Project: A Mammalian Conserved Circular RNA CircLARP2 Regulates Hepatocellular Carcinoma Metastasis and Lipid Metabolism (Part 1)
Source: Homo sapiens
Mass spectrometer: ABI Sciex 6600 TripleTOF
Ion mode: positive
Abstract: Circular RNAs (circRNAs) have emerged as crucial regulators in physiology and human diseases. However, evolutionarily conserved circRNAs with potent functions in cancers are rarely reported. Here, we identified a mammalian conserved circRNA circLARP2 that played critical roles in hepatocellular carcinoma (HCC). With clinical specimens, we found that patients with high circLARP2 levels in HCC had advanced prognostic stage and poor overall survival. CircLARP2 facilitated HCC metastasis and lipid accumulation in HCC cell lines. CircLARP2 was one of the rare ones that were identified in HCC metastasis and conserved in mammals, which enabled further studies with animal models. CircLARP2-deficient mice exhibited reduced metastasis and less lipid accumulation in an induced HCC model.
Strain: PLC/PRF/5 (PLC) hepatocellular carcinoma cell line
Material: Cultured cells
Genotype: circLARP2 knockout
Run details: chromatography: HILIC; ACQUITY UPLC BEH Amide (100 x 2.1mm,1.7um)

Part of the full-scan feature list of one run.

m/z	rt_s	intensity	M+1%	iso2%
158.116	175	4.2e3	-	-
150.109	175	4.0e3	-	-
275.140	175	3.4e3	-	-
686.568	175	2.7e3	-	-
153.070	175	2.3e3	-	-
685.557	176	6.4e3	-	-
233.095	176	5.3e3	-	-
725.555	176	4.8e3	-	-
257.114	176	4.7e3	-	-
761.519	176	4.3e3	-	-
145.076	176	3.9e3	-	-
121.037	176	3.4e3	-	-
762.520	176	3.4e3	-	-
149.021	176	2.8e3	-	-
294.099	177	1.7e4	18	4
408.320	177	5.9e3	-	-
301.149	177	5.5e3	-	-
329.154	177	5.0e3	-	-
226.080	177	4.4e3	-	-
687.536	177	2.5e3	-	-
150.056	177	2.2e3	-	-
347.160	177	1.0e4	26	-
673.523	177	5.2e3	38	-
329.149	177	4.6e3	-	-
127.074	177	3.0e3	-	-
183.022	177	2.6e3	-	-
260.123	178	7.3e3	-	-
661.524	178	4.7e3	36	-
127.070	178	3.7e3	-	-
137.045	178	3.4e3	-	-
351.098	178	2.5e3	-	-
388.221	178	2.4e3	-	-
205.083	178	2.2e3	-	-
236.076	179	1.9e4	13	-
338.340	179	1.3e4	23	-
229.028	179	6.2e3	-	-
647.509	179	3.1e3	52	-
284.098	179	2.5e3	-	-
120.078	179	2.5e3	-	-
634.474	179	2.3e3	-	-
192.050	179	2.1e3	-	-
239.137	179	2.0e3	-	-
342.262	179	1.1e4	24	-
218.066	179	5.0e3	25	-
606.448	179	4.9e3	42	-
319.129	179	2.8e3	-	-
608.461	179	2.5e3	-	-
481.160	179	2.1e3	-	-
247.110	180	6.7e3	-	-
228.096	180	2.4e3	-	-
116.045	181	9.9e3	-	-
452.312	181	9.2e3	30	-
388.228	181	2.4e3	33	-
289.136	181	2.3e3	-	-
102.127	181	1.4e4	6	-
159.051	181	7.8e3	-	-
206.081	181	7.4e3	-	-
111.055	181	7.2e3	-	-
318.298	181	4.5e3	23	-
403.176	181	3.4e3	-	-
578.415	181	2.9e3	29	-
555.392	181	2.3e3	58	-
148.036	181	2.1e3	-	-
316.307	182	5.0e3	-	-
301.282	182	2.9e3	-	-
596.365	182	2.5e3	32	-
218.095	182	2.4e3	-	-
717.550	183	7.6e3	48	-
281.094	183	3.1e3	-	-
218.091	183	3.0e3	-	-
204.123	183	2.9e3	-	-
598.379	183	2.3e3	62	-
498.343	183	1.3e4	-	-
130.064	183	8.4e3	15	-
719.567	183	4.9e3	48	-
261.127	183	4.7e3	-	-
520.506	183	4.2e3	49	-
238.092	184	1.8e4	-	-
167.116	184	9.1e3	-	-
165.060	184	4.0e3	-	-
538.384	184	3.9e3	-	-
196.082	184	3.7e3	-	-
607.063	184	2.5e3	-	-
331.203	185	9.2e3	-	-
536.365	185	8.4e3	-	-
549.368	185	3.5e3	-	-
385.270	185	2.4e3	-	-
542.323	185	1.2e4	-	-
316.246	185	7.7e3	22	-
464.309	185	7.4e3	35	-
626.330	185	5.1e3	-	-
504.341	186	1.3e4	25	-
626.322	186	6.1e3	-	-
153.995	186	3.7e3	-	-
334.296	186	3.6e3	-	-
233.171	186	2.8e3	-	-
361.269	186	2.6e3	-	-
202.084	186	2.5e3	-	-
104.106	186	2.1e3	-	-
542.316	187	1.8e4	43	-
520.732	187	5.7e3	30	-
339.284	187	4.7e3	28	-
220.107	187	4.6e3	-	-
329.149	187	4.5e3	-	-
321.107	187	2.7e3	-	-
180.087	187	2.2e3	-	-
85.909	187	2.8e3	-	-
100.111	187	2.4e3	-	-
320.108	188	9.3e3	-	-
478.324	188	8.3e3	-	-
494.799	188	3.9e3	-	-
570.336	189	1.9e4	19	-
311.119	189	1.2e4	-	-
518.319	189	1.0e4	-	-
216.097	189	9.2e3	-	-
600.309	189	6.6e3	33	-
84.056	189	4.2e3	-	-
153.997	189	4.1e3	-	-
156.076	189	3.7e3	-	-
554.279	189	3.5e3	-	-
479.334	189	3.4e3	-	-
174.059	189	2.9e3	-	-
412.208	189	2.6e3	-	-
245.093	189	6.0e3	25	-
312.126	189	5.3e3	-	-
127.096	189	4.0e3	-	-
124.086	189	4.0e3	-	-
446.057	189	2.7e3	-	-
574.310	189	2.6e3	41	-
497.064	189	2.2e3	-	-
224.067	189	2.2e3	-	-
483.325	190	7.6e3	23	-
492.304	190	6.9e3	33	-
281.097	190	2.9e3	-	-
313.271	190	2.5e3	-	-
492.787	190	2.3e3	-	-
173.079	191	1.4e4	21	-
235.117	191	1.2e4	-	-
112.049	191	3.5e3	-	-
155.070	191	3.3e3	-	-
263.069	191	2.5e3	-	-
180.087	191	2.2e3	-	-
483.360	191	9.4e3	21	-
528.304	191	4.3e3	30	-
273.089	191	2.5e3	28	-
502.290	192	1.2e4	27	16
323.108	193	4.3e3	36	-
296.146	193	3.3e3	-	-
542.306	193	3.2e3	-	-
150.057	193	6.6e3	-	-
323.105	193	3.9e3	-	-
411.356	193	3.8e3	22	-
192.101	195	1.8e4	14	-
120.080	195	8.6e3	-	-
222.115	195	7.1e3	-	-
493.374	195	5.3e3	31	-
284.098	195	4.6e3	-	-
247.142	195	2.5e3	-	-
478.290	195	2.2e3	30	-
649.519	196	2.7e3	-	-
454.291	196	1.3e4	23	-
158.153	196	8.4e3	-	-
491.359	196	4.8e3	22	-
651.530	197	1.1e4	41	-
653.546	197	6.4e3	40	-
452.274	197	6.3e3	24	-
288.215	197	5.5e3	-	-
341.304	197	4.4e3	29	-
909.539	197	2.9e3	46	-
641.546	197	2.5e3	42	-
655.559	197	2.1e3	34	-
623.502	198	7.7e3	48	-
320.105	198	7.6e3	17	-
613.515	198	7.4e3	39	-
361.272	198	2.4e3	-	-
99.091	198	2.1e3	-	-
615.527	199	5.3e3	45	-
153.040	199	4.0e3	-	-
220.107	199	2.9e3	-	-
440.202	199	2.3e3	-	-
313.273	199	2.2e3	27	-
465.343	199	2.2e3	-	-
598.413	199	2.1e3	-	-
615.533	199	4.2e3	56	-
597.483	199	3.2e3	33	-
617.544	199	2.2e3	47	-
679.509	200	4.0e3	43	-
265.066	200	3.6e3	-	-
107.048	201	4.9e3	10	-
589.517	201	4.5e3	44	24
577.517	202	1.7e4	34	-
509.368	202	3.0e3	30	-
400.279	202	9.1e3	25	-
162.092	202	2.2e3	-	-
316.124	202	2.1e3	-	-
231.043	203	1.5e4	-	-
204.122	203	1.4e4	8	-
189.086	203	9.1e3	16	-
120.079	203	9.0e3	10	-
549.485	203	6.2e3	37	10
512.333	203	5.9e3	27	-
166.086	203	4.1e3	14	-
208.095	203	3.2e3	17	-
186.112	204	4.0e3	11	-
86.095	204	3.0e3	-	-
170.117	205	1.0e4	12	-
211.016	205	8.7e3	9	6
153.994	205	8.0e3	8	5
259.108	205	5.2e3	22	-
231.112	205	5.0e3	22	-
142.122	205	2.9e3	-	-
709.074	205	2.2e3	-	-
501.052	205	2.0e3	-	-
352.129	206	7.0e3	23	-
281.095	206	3.2e3	21	-
160.043	206	2.3e3	-	-
335.103	206	2.1e3	-	-
281.097	207	3.4e3	19	-
307.044	208	3.1e3	-	-
159.092	209	1.8e4	11	-
130.064	209	1.3e4	12	-
194.080	209	4.8e3	11	-
146.059	209	3.6e3	-	-
187.086	209	3.4e3	-	-
132.080	209	3.3e3	-	-
170.059	209	3.1e3	-	-
203.048	209	2.9e3	-	-
360.192	209	2.7e3	-	-
118.065	209	2.3e3	-	-
306.119	209	2.1e3	-	-
263.068	210	1.8e4	14	15
380.170	210	7.2e3	-	-
377.143	210	1.7e4	19	5
147.117	210	6.9e3	-	-
88.076	210	2.5e3	-	-
103.789	211	1.3e4	-	-
60.080	211	1.2e4	-	-
245.179	211	7.1e3	-	-
552.059	211	4.1e3	-	-
448.054	211	3.2e3	-	-
717.059	211	2.8e3	-	-
716.056	211	2.6e3	-	-
148.114	212	1.8e4	-	-
153.042	212	4.1e3	-	-
225.095	212	3.7e3	-	-
491.249	212	3.0e3	-	-
297.088	212	3.0e3	-	-
285.079	212	2.3e3	-	-
381.179	212	2.1e3	-	-
577.522	212	2.1e3	-	-
226.091	213	9.7e3	-	-
327.138	213	8.3e3	-	-
190.126	213	4.3e3	-	-
252.086	213	2.4e3	-	-
306.116	213	2.0e3	-	-
604.065	213	2.6e3	-	-
222.077	214	9.0e3	16	-
119.034	214	5.1e3	-	-
606.056	214	3.6e3	-	-
202.053	214	3.0e3	-	-
285.083	214	2.1e3	-	-
174.075	215	1.0e4	11	55
307.042	215	5.8e3	-	-
136.060	215	4.5e3	-	-
204.068	215	3.4e3	-	-
291.068	215	3.2e3	13	-
110.034	215	3.0e3	-	-
269.087	216	1.5e4	12	-
245.184	216	2.6e3	-	-
556.048	216	2.2e3	-	-
260.184	217	1.6e4	15	-
414.298	217	1.0e4	-	-
263.104	217	7.5e3	-	-
352.130	217	3.9e3	30	-
354.142	217	3.8e3	27	-
264.107	217	3.5e3	-	-
263.107	217	5.5e3	-	-
201.158	217	3.9e3	-	-
128.106	217	3.0e3	-	-
346.127	217	2.8e3	-	-
420.548	217	2.1e3	-	-
338.115	218	6.1e3	22	8
328.136	218	5.8e3	-	-
297.088	219	2.3e3	-	-
713.064	219	1.3e4	-	-
711.067	219	1.0e4	-	-
603.064	219	8.6e3	-	-
660.060	219	7.9e3	-	-
552.058	219	5.5e3	43	-
662.056	219	5.3e3	-	-
497.056	219	5.1e3	-	-
550.062	219	3.9e3	-	-
448.049	219	2.8e3	-	-
247.073	220	8.5e3	13	-
229.062	220	3.3e3	-	-
120.100	221	1.1e4	-	-
102.090	221	3.3e3	-	-
144.101	222	5.0e3	-	-
251.103	222	6.7e3	-	-
190.107	222	2.7e3	16	-
447.050	222	2.7e3	-	-
237.120	222	2.1e3	-	-
607.058	223	1.4e4	26	50
94.064	223	8.6e3	-	-
658.063	223	7.3e3	-	-
499.055	223	6.6e3	-	-
554.054	223	5.8e3	-	-
717.057	223	5.2e3	-	-
501.052	223	5.2e3	-	-
177.043	223	5.1e3	-	-
446.053	223	4.9e3	-	-
606.061	223	4.8e3	-	-
338.048	223	3.9e3	-	-
656.064	223	3.7e3	-	-
445.054	223	3.7e3	-	-
418.552	223	3.4e3	-	-
444.053	223	3.2e3	-	-
611.052	223	3.0e3	-	-
579.558	223	2.9e3	-	-
580.555	223	2.9e3	-	-
419.551	223	2.8e3	-	-
340.045	223	2.8e3	-	-
604.061	223	2.7e3	-	-
553.053	223	2.4e3	-	-
714.061	223	2.4e3	-	-
719.053	223	2.4e3	-	-
578.560	223	2.1e3	-	-
566.262	224	1.2e4	34	-
263.104	224	5.6e3	-	-
179.040	224	5.1e3	-	-
417.553	224	2.2e3	-	-
275.141	224	1.5e4	18	-
421.243	224	5.0e3	-	-
295.164	224	4.2e3	18	-
146.062	224	3.4e3	-	-
129.101	224	2.9e3	-	-
166.071	224	2.7e3	-	-
144.065	225	9.3e3	-	-
192.066	225	4.2e3	9	-
150.057	225	3.6e3	-	-
174.056	225	2.8e3	-	-
448.046	225	2.1e3	-	-
605.061	226	1.4e4	-	-
715.061	226	1.0e4	-	-
552.062	226	4.8e3	-	-
709.069	226	4.7e3	-	-
152.056	226	4.7e3	-	-
550.058	226	3.2e3	-	-
664.054	226	2.8e3	-	-
556.053	226	2.7e3	-	-
277.117	227	6.1e3	20	-
207.083	227	5.8e3	-	-
231.169	227	5.5e3	-	-
196.063	227	4.7e3	-	-
198.061	227	4.3e3	-	-
126.021	227	2.9e3	-	-
188.036	227	2.9e3	-	-
243.131	227	1.9e4	14	-
123.043	227	1.3e4	-	-
147.043	227	8.2e3	-	-
272.069	227	8.1e3	15	-
289.117	227	7.6e3	23	-
666.432	227	7.5e3	46	12
197.127	227	5.7e3	-	-
249.088	227	5.3e3	25	-
118.064	227	4.5e3	-	-
132.101	227	4.3e3	-	-
280.096	227	3.6e3	-	-
95.047	227	3.0e3	-	-
107.048	227	2.9e3	-	-
243.040	227	2.6e3	-	-
217.154	227	2.5e3	-	-
153.048	227	2.2e3	-	-
130.049	227	2.1e3	-	-
249.124	227	2.0e3	-	-
203.047	228	1.6e4	10	-
267.132	228	5.6e3	-	-
175.071	228	5.2e3	-	-
281.148	228	4.0e3	-	-
229.065	228	3.0e3	-	-
387.259	228	2.7e3	22	-
245.057	228	2.7e3	-	-
432.760	228	2.7e3	55	-
321.142	228	2.6e3	-	-
235.020	228	2.6e3	-	-
160.041	228	2.5e3	-	-
263.069	228	2.4e3	-	-
316.094	228	2.2e3	-	-
275.158	229	1.6e4	17	-
125.071	229	9.4e3	-	-
184.072	229	5.2e3	12	-
318.147	229	5.1e3	20	-
345.144	229	3.3e3	-	-
266.086	229	3.0e3	-	-
245.061	229	2.7e3	-	-
231.077	229	2.4e3	-	-
146.116	229	2.2e3	-	-
282.118	229	9.2e3	-	-
265.103	229	9.1e3	-	-
272.183	229	5.9e3	-	-
